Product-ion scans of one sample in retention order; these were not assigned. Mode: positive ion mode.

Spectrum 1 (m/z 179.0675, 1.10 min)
S (> 50 %): 81.0333 143.1028 157.0667 168.0384 179.0659
M (15–50 %): 124.0792 131.0011 136.1188 138.0666

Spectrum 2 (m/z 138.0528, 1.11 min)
S (> 50 %): 138.0561
M (15–50 %): 127.0539
W (≤ 15 %): 115.0304 119.0513 123.0114 126.0491 131.9835

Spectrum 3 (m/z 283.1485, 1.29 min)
S (> 50 %): 134.0239 178.0552 214.1016 253.0699
M (15–50 %): 82.9433 130.0528 135.0817 147.0425 155.1768 163.0400 170.9908 175.0277 195.0987 204.0634 211.0233 219.0308 221.0323 225.0566 237.0888 241.2491 242.1189 247.1307 249.1616 259.0772 265.0381 265.1018 265.2274 281.0551 281.1526

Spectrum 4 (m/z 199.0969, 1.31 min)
S (> 50 %): 199.0932
M (15–50 %): 93.0707 139.0801 181.0847
W (≤ 15 %): 85.0266 85.0636 91.0505 95.0469 121.0516 123.0769 126.0907 154.1262 155.0703 165.0943 166.0626 168.0424 169.0573 171.0348 172.9519 174.9732 176.0668 180.0630 183.1038 185.0465 193.0052 193.0322 196.9807

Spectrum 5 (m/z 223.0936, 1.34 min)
S (> 50 %): 223.0939
W (≤ 15 %): 86.0970 99.0435 105.0706 113.0663 119.0809 127.0740 150.0317 153.0474 153.0834 159.9702 163.0296 164.0486 165.0491 169.1304 175.0273 184.0076 189.0923 191.0203 193.0278 197.0541 203.0563 205.0819 206.0938 207.0459 211.0667 216.9662 217.0733

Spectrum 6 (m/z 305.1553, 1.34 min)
S (> 50 %): 305.1597
M (15–50 %): 151.0415 220.0877 303.1004
W (≤ 15 %): 102.0511 106.0556 109.0290 135.0716 139.0401 148.0448 179.0353 185.0512 188.1470 189.0380 194.0839 196.0654 209.0738 212.0895 218.0749 221.0294 222.1121 245.0802 257.0695 271.1575 289.1355 303.0706 303.1622

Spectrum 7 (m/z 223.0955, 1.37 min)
S (> 50 %): 223.0936
W (≤ 15 %): 95.0495 97.0700 112.0761 137.0578 141.0906 153.0625 159.0650 186.0528 189.1356 201.0753 207.0958 211.0485 213.0766 217.0901

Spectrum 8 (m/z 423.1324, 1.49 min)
S (> 50 %): 223.0951 225.1069 291.0863
M (15–50 %): 123.0449 139.0353 224.0932
W (≤ 15 %): 136.0725 140.0439 140.0603 148.0493 163.0355 165.0468 181.0173 191.0707 193.0774 209.0764 217.0459 218.0475 221.0789 223.1319 226.1090 227.1242 241.0960 250.9277 263.1279 265.1438 271.0804 273.0750 275.0751 289.0111 292.0883 295.1325 306.9599 354.6905 376.0870 416.7688

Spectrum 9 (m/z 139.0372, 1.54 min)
S (> 50 %): 139.0390
W (≤ 15 %): 88.0213 93.0704 96.0906 111.0806 121.0279 123.0407 134.0117

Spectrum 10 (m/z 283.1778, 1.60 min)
S (> 50 %): 89.0597 133.0854 138.0871 146.0945 177.1126 198.0361 223.1018 247.0553
M (15–50 %): 97.0268 143.0069 153.0547 179.0466 181.0903 189.1216 196.1280 231.0189 238.0872 239.1539 242.0813 255.1039 257.0434 263.1656 265.1094 265.1344 265.8846

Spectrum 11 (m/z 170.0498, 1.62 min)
S (> 50 %): 141.0544
M (15–50 %): 109.0304 111.0093 126.0299
W (≤ 15 %): 81.0295 82.0378 91.0539 97.0021 99.0425 109.0663 110.0274 111.0434 113.0184 113.0583 114.0654 123.1158 125.0662 127.0357 135.1166 137.0186 141.0086 141.0885 142.0548 144.9646 150.0651 151.0407 151.0766 152.0174 152.0441 158.0551 161.0258

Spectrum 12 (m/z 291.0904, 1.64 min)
S (> 50 %): 139.0390
M (15–50 %): 123.0446 147.0453 165.0546 291.0882
W (≤ 15 %): 95.0494 111.0427 119.0483 124.0450 137.0167 140.0422 148.0489 151.0366 153.0520 161.0597 163.0404 169.0471 207.0636 249.0724 273.0713

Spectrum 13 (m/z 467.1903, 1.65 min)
S (> 50 %): 467.1897
M (15–50 %): 283.1589
W (≤ 15 %): 137.0571 141.0639 162.0576 164.0467 187.0541 195.0287 219.0715 235.0889 253.1286 254.1111 258.1215 265.1082 268.1201 269.1441 271.1143 279.1512 292.0937 301.0722 303.1469 305.1387 307.1419 309.1322 313.2123 325.3313 327.1403 356.1939 366.1626 373.1136 397.1018 407.1808 411.1609 446.1460 462.3834 465.2087

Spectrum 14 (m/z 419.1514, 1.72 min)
S (> 50 %): 419.1541
M (15–50 %): 303.0872
W (≤ 15 %): 127.0411 143.1001 155.0656 162.0463 179.0683 181.0489 183.1128 184.9950 185.0459 185.0911 187.0630 203.0343 205.1060 218.0687 223.0936 225.0551 227.0504 229.0802 237.1501 241.1415 248.0764 251.0711 252.1581 274.1244 287.0515 298.0368 314.0651 331.1160 334.0647 357.1187 357.1384 359.1104 383.1285 417.2273

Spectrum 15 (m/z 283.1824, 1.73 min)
S (> 50 %): 89.0593 133.0844 207.1056
M (15–50 %): 97.0273 123.0532 125.0587 134.0911 139.0803 168.0638 173.0488 177.1113 177.1325 181.1880 194.0379 195.1421 200.9820 208.8256 221.1457 223.0551 223.1300 225.2821 233.0696 234.0651 243.0622 255.0959 256.0343 259.0125 264.1487 265.1116 265.1417 269.0767 275.0982 278.9462 281.0949
W (≤ 15 %): 192.0693

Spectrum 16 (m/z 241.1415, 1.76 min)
S (> 50 %): 241.1432
M (15–50 %): 223.1377
W (≤ 15 %): 86.0996 109.0620 139.0087 142.0212 152.0787 155.0310 159.1167 163.1128 177.0908 177.1274 178.2034 181.0499 182.0547 183.0745 183.1040 185.1198 189.0833 193.1748 195.0672 195.1267 196.0522 197.1160 198.0746 205.1224 207.1024 213.1156 216.8896 217.0892 219.0578 222.0786 223.1025 224.0971 224.1165 239.1276

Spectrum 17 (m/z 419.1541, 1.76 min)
S (> 50 %): 419.1532
W (≤ 15 %): 116.0716 125.0593 132.9598 135.0444 139.0382 149.0583 175.1235 177.0862 187.1057 204.0674 207.0920 221.0839 223.0955 237.1525 239.1252 241.0930 248.1317 260.9224 261.0354 265.9919 271.0883 277.0725 280.1215 282.1368 291.0660 302.0258 303.0830 309.0239 317.1280 325.1292 350.1080 351.2142 353.9509 357.1577 417.1318

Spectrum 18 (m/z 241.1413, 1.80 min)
S (> 50 %): 241.1418
W (≤ 15 %): 76.0402 107.0866 109.0636 113.0172 119.0143 128.0528 129.0563 139.0529 141.1356 143.1044 151.1161 163.1448 177.0935 178.1252 181.0933 181.1238 201.0356 210.1047 213.0868 219.0222 223.0865 223.1573 225.1473 225.2389 230.0770 231.0694 239.0863 239.1243

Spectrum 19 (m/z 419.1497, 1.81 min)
S (> 50 %): 419.1511
M (15–50 %): 221.0822 303.0927
W (≤ 15 %): 131.0657 138.0993 139.0346 145.9905 151.0452 152.0403 177.0929 181.0495 183.0473 186.0785 187.0995 189.0853 208.0916 224.0893 226.0282 237.1008 251.1288 254.1120 263.1039 268.0644 283.0807 318.9888 345.1246 349.0956 357.1402 359.1384 363.1450 367.0150 391.6903 401.0807 416.1892 417.1316 417.2172

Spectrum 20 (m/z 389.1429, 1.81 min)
S (> 50 %): 389.1426
W (≤ 15 %): 86.0969 109.0276 143.1078 143.9811 155.0404 170.0589 172.9707 173.1224 174.0688 187.0844 195.0980 204.0294 208.0989 213.1082 226.0560 228.1240 253.0616 255.0991 259.1133 263.1142 277.1505 281.0686 289.1003 302.0909 310.0524 314.0967 327.0699 335.0968 347.0984 355.1991 373.0973 377.7248 387.1605 387.2769 387.3286

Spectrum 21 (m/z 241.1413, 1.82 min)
S (> 50 %): 241.1425
W (≤ 15 %): 80.0558 81.0673 86.0967 102.0900 107.0744 109.0757 111.0812 123.1166 124.0392 125.0654 128.0646 135.0721 140.0741 143.1031 149.0553 159.1057 162.0093 163.1082 168.0954 169.0500 177.0089 181.0075 181.0471 181.0819 183.1224 184.0756 196.0665 203.0623 204.0115 207.1397 223.0942 224.7524 228.0757 233.1093 239.1165

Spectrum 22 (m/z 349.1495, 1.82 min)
S (> 50 %): 185.0814
M (15–50 %): 125.0605 153.0555 154.0623
W (≤ 15 %): 85.0271 99.0440 103.0398 123.0779 127.0385 139.0379 142.0609 145.0515 155.0636 170.0556 186.0829 187.0608 187.0834 243.0937 289.0991 349.1460

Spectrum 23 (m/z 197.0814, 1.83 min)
S (> 50 %): 151.0368 197.0789
M (15–50 %): 125.0587 179.0710 181.0900
W (≤ 15 %): 99.0452 109.0627 110.0343 115.0583 123.0784 135.0774 137.0592 139.0390 139.0757 143.0018 151.0740 151.1113 152.0351 154.9114 158.0031 161.1160 162.1034 167.0708 179.0097 179.1067 180.0715 181.0707 183.1029 195.1032

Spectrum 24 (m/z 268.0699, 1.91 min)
S (> 50 %): 87.0434 115.0678 143.0568 153.0477 170.0537 191.0373 194.0515 251.1261
M (15–50 %): 95.0808 110.0622 110.0964 121.1036 135.0753 137.0882 143.0067 143.0929 149.0472 151.0343 153.0217 160.0368 166.0719 191.1456 197.1311 204.1002 207.1028 216.9767 223.1314 226.1093 231.1368 237.1188 247.0776 249.0757 249.1509 253.1569 259.0678 261.0650

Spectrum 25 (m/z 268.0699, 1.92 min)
S (> 50 %): 130.0471 268.0711
M (15–50 %): 99.0398 109.0651 123.0778 125.0598 125.0994 131.0825 133.1009 137.0666 151.1076 153.1263 157.1072 163.0314 163.0846 176.0343 177.0058 180.1013 183.1033 189.9895 197.0788 207.0944 209.0783 210.0612 223.0553 227.9562 237.0315 237.0708 237.1080 241.1271 249.0809 250.1174 251.0995 259.0555 265.1365

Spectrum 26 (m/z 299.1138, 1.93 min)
S (> 50 %): 268.0678
M (15–50 %): 179.0353 194.0543 232.0574 259.0640
W (≤ 15 %): 93.0683 111.0468 115.0708 153.0544 159.0931 168.9836 178.0523 183.1011 184.0727 195.1159 196.0526 197.0779 203.0686 209.0825 210.0834 220.0991 223.0592 225.0751 236.0623 241.1222 251.0905 253.1019 255.0436 260.0650 263.0880 277.0651 277.0869 279.1591 281.0636 297.1327 297.1700

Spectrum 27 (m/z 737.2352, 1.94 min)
S (> 50 %): 498.1492 498.6532
M (15–50 %): 185.0787 259.0663 499.1495
W (≤ 15 %): 121.1037 143.0042 159.0041 186.0910 187.0825 189.1235 209.0813 211.0629 219.0181 237.0183 255.1185 273.1520 281.0889 303.1338 343.0741 347.1251 351.0718 351.1052 385.1050 387.1169 445.0676 453.1374 486.2165 499.6501 501.1543 502.1610 517.1223 518.1019 532.0864 535.1334 598.2330

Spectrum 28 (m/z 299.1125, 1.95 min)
S (> 50 %): 259.0665 268.0716
M (15–50 %): 167.0683 175.1105 182.0569 185.0805 186.0852 194.0512 232.0587 239.0829 251.0917 269.0683 277.0747 281.1091 297.1208 297.1644
W (≤ 15 %): 86.0958 109.0433 133.0274 153.0493 179.0347 183.0637 186.0500 201.0090 209.0850 210.9777 219.1018 223.0289 235.0940 237.0295 252.1042 255.0162 263.0877 276.0193 281.1392 286.0417

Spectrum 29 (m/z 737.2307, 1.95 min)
S (> 50 %): 498.1498 498.6519
M (15–50 %): 185.0830 499.1610 501.1584 517.1174
W (≤ 15 %): 153.0547 153.0726 170.0570 209.0789 230.1100 241.0968 257.1413 259.0598 260.0710 262.1655 301.0614 317.1233 325.0878 327.1076 343.0730 351.1011 389.1554 403.0958 406.1080 421.1191 424.7211 427.0925 446.1448 460.8452 487.1131 498.6064 500.1640 535.1372 627.2432 726.4579

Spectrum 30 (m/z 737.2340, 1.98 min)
S (> 50 %): 498.1483 498.6517
M (15–50 %): 185.0821 499.1562 499.6512 517.1224
W (≤ 15 %): 85.0279 97.0332 133.0497 153.0551 186.0802 219.0196 227.0934 237.0253 251.1132 259.0702 268.0667 283.0532 285.1664 291.1578 319.0768 325.0840 343.0682 351.0662 351.1028 387.1452 406.1156 432.1243 445.1026 453.1361 454.1277 481.1590 497.7635 501.1580 518.1342 737.2315

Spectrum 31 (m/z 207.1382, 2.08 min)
S (> 50 %): 207.1392
M (15–50 %): 85.0292 105.0726 121.1040 129.1016 144.0615 147.1154 149.0957 151.0703 152.0613 153.0902 160.0730 165.0618 172.9809 175.0635 177.0766 187.0916 189.0859 190.1246 194.0751 195.1313 198.0717
W (≤ 15 %): 95.0856 111.0843 113.0577 123.1094 123.1267 135.0465 161.0939 167.0677 177.0398 179.0295 183.0454 191.1052 192.0510 196.0592

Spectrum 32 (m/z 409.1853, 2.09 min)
S (> 50 %): 409.1877
M (15–50 %): 391.1917
W (≤ 15 %): 86.0767 107.0844 163.0310 166.1451 177.9919 179.0657 187.0642 187.1107 189.0363 201.0843 202.1511 209.0805 223.0984 225.1024 230.0901 235.1362 237.1056 237.1316 241.1160 241.1430 247.0758 252.1636 256.3179 278.1591 317.0961 327.0699 355.1997 363.1024 381.1167 389.2334 392.1947 406.6728 407.1380 407.1837

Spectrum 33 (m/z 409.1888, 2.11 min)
S (> 50 %): 409.1867
M (15–50 %): 391.1999
W (≤ 15 %): 86.0998 115.0337 133.0870 137.0605 145.0787 157.0155 165.1389 176.0064 178.0537 209.0790 213.0781 219.1565 224.0610 228.0274 233.1169 239.1278 241.1408 245.1419 246.0813 251.0775 278.1574 280.1681 285.0866 293.1368 338.1222 349.0936 355.1074 363.7194 390.1421 391.1304 392.0937 392.1964 407.1449 407.1973

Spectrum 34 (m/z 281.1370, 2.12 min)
S (> 50 %): 281.1359
W (≤ 15 %): 83.0832 107.0596 112.0906 121.0663 125.0586 133.0992 147.0772 165.0597 169.0490 169.1222 171.0796 183.0360 185.0327 185.0923 187.0298 187.1084 191.0513 193.0532 194.0957 205.0829 205.1243 209.0683 213.0748 218.1187 218.1612 222.0848 223.0936 238.0813 245.1052 265.1439 266.1470 268.0692 279.0887 279.1406 279.2327

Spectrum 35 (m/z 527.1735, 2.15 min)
S (> 50 %): 527.1765
W (≤ 15 %): 97.0294 123.0784 156.0071 156.0287 161.0979 171.0816 201.0705 267.1215 267.1599 269.1428 271.0284 272.0887 279.1235 281.1353 283.1140 283.1459 284.1525 297.1297 325.1671 329.0811 339.1374 341.2046 347.6823 363.1142 379.2348 380.2543 397.1769 425.1186 453.1101 453.2808 465.1709 468.1501 469.1590 522.3357 524.2301

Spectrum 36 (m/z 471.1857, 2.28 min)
S (> 50 %): 471.1833
W (≤ 15 %): 85.0303 86.0884 139.0719 140.0486 155.0639 181.0505 201.0344 203.0603 212.0383 217.0776 219.0710 225.1083 227.1620 230.1274 233.0858 234.0869 235.0872 247.0555 259.0870 265.0898 266.1417 267.1528 272.0773 276.0125 279.1223 281.1331 283.1492 289.1217 350.1795 375.1084 391.1129 468.1865 469.1749 469.2021 469.2899

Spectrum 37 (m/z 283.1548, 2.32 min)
S (> 50 %): 283.1512
W (≤ 15 %): 85.0348 95.0497 101.0539 116.0442 118.0922 120.0820 121.0446 123.0784 127.1131 133.1023 135.0826 143.0022 147.0817 148.0620 152.0477 159.0800 172.0544 175.1094 179.0760 189.0910 191.1169 191.1534 209.0759 217.1230 225.1502 236.0746 247.1284 248.1355 251.0856 253.0788 265.1382 266.1412 269.0840 281.1002 281.1346

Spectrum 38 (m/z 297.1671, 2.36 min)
S (> 50 %): 297.1672
M (15–50 %): 181.0502
W (≤ 15 %): 112.0868 119.0820 123.0270 125.0515 131.0829 147.1177 148.0570 153.0662 163.0752 165.0487 179.9961 182.0603 189.1492 192.0688 201.0334 203.0721 203.0969 204.0053 209.1194 212.0831 225.1138 227.1072 237.0163 239.0988 245.1135 253.0906 263.1238 273.1609 277.7927 279.1589 281.1352 281.1827 295.1079 295.1502

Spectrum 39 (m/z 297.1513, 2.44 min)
S (> 50 %): 131.0499 133.0642 279.1385
M (15–50 %): 107.0502 132.0571 177.0978 199.0727 211.0781 225.0929 237.0880 280.1420 295.1508
W (≤ 15 %): 93.0705 121.0251 143.0512 144.0530 147.0451 147.1190 157.0611 159.0745 171.0785 193.1309 194.0714 219.0729 223.0793 237.0316 239.0801 241.0853 243.0737 251.1246 253.1422 258.0768 259.0904 262.1313 278.1804 295.1223

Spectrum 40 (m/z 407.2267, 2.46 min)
S (> 50 %): 407.2242
W (≤ 15 %): 85.0682 85.1009 106.0296 124.0373 147.0399 148.0546 153.0958 181.0498 181.0851 197.0745 203.0652 203.1022 205.0162 206.9582 207.1031 211.1718 223.0992 230.1246 234.2877 235.0699 235.1021 249.1088 279.1904 300.9629 306.0412 313.1283 314.1280 328.1063 334.1429 339.1434 340.6954 351.1937 372.2312 389.1652 397.1656
